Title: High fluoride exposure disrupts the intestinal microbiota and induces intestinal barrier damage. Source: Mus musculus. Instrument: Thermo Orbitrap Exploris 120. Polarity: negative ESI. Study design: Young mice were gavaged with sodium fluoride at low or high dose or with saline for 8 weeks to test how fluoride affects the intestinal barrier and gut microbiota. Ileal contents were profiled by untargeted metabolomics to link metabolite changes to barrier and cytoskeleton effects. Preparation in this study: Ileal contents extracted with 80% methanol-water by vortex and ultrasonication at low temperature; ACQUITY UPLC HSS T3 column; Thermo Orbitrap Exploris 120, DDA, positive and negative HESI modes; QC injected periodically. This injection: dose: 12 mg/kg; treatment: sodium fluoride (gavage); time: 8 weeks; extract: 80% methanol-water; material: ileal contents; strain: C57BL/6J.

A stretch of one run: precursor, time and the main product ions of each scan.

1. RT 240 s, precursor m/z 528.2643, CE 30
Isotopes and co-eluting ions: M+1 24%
122.975|20; 528.262|1000

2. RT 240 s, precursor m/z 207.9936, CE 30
79.957|1000; 80.965|51; 96.960|22; 121.029|158; 137.024|29; 168.015|823; 199.007|85; 200.986|161; 207.993|195

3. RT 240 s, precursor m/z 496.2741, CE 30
55.142|43; 67.356|16; 146.676|15; 321.046|24; 348.220|15; 496.274|1000

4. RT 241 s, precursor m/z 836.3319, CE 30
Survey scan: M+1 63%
241.086|20; 321.042|636; 322.045|27; 514.281|1000; 515.285|76

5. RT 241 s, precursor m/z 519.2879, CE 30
57.589|14; 57.700|34; 519.289|1000

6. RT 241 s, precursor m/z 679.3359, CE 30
678.338|733; 679.030|5; 679.339|1000; 679.648|7

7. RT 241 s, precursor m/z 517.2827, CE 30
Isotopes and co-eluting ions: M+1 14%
516.285|368; 517.082|7; 517.123|6; 517.285|1000; 517.489|7

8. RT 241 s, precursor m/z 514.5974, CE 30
514.081|6; 514.282|1000; 514.443|6; 514.483|8

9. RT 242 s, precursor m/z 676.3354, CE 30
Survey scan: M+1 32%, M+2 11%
111.068|281; 144.869|257; 313.387|383; 502.322|290; 515.287|516; 516.279|272; 543.942|282; 573.462|260; 634.329|1000

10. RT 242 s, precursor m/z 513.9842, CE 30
513.274|8; 514.081|6; 514.283|1000; 514.483|7

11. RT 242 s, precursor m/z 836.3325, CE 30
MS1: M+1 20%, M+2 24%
241.086|29; 321.043|862; 322.046|348; 323.042|29; 514.283|1000; 515.286|966; 516.284|75

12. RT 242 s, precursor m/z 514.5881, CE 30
57.144|1000

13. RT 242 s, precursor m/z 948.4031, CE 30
514.282|1000; 515.286|55

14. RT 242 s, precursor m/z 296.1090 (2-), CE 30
96.960|277; 98.956|39; 296.110|1000; 492.242|38; 493.243|19; 494.254|255; 495.257|71; 496.266|29

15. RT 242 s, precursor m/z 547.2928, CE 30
60.812|42; 547.293|1000

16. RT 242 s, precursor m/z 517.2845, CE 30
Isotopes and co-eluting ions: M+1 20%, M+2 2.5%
516.285|386; 517.082|6; 517.123|5; 517.285|1000; 517.489|7

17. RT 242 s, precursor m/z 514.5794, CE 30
514.080|7; 514.282|1000; 514.443|7; 514.483|8

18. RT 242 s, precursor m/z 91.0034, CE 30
44.998|1000

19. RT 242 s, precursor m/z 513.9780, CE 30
57.144|1000

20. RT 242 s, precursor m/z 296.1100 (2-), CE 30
96.960|252; 98.956|23; 296.110|1000; 492.243|21; 494.255|218; 495.258|62; 496.266|28

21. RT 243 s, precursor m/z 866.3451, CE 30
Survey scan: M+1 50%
269.045|28; 271.098|28; 336.030|35; 349.002|66; 350.004|31; 351.008|41; 351.053|1000; 352.056|44; 514.282|968; 515.286|93; 516.285|39

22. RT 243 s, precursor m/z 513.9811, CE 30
513.271|53; 514.080|7; 514.282|1000; 514.481|7

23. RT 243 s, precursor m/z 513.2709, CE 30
56.920|36; 57.027|6; 57.031|43; 513.270|1000

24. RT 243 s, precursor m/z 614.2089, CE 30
100.933|15; 116.928|121; 117.929|5; 164.895|60; 438.194|89; 511.254|5; 512.267|86; 514.289|28; 515.286|43; 516.284|42; 532.238|16; 537.300|18; 555.196|5; 560.169|6; 568.200|59; 569.201|6; 578.185|47; 579.186|5; 586.212|6; 596.197|173; 597.194|13; 614.207|1000

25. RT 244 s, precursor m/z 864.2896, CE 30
269.045|831; 270.048|72; 349.001|836; 350.005|77; 351.005|40; 351.053|614; 512.267|1000; 513.271|106; 514.282|641; 515.286|52

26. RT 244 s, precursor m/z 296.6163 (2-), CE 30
96.960|91; 98.956|13; 227.313|7; 296.613|1000; 493.247|6; 494.252|21; 495.259|73; 496.265|37; 497.269|9

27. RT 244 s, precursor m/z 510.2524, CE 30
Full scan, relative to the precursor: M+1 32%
56.696|43; 510.251|1000

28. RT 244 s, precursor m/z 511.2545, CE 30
56.919|1000; 128.058|30; 128.071|78; 511.258|437

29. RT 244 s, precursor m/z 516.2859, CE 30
57.477|237; 57.589|1000; 81.609|30; 106.489|31; 110.576|29; 129.565|34; 129.576|52; 182.275|34; 227.316|49; 295.607|40; 478.777|32; 507.797|28

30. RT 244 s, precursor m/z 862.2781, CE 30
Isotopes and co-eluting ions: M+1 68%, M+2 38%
269.045|1000; 270.048|28; 349.001|931; 350.005|30; 512.267|930; 513.270|61; 514.281|21
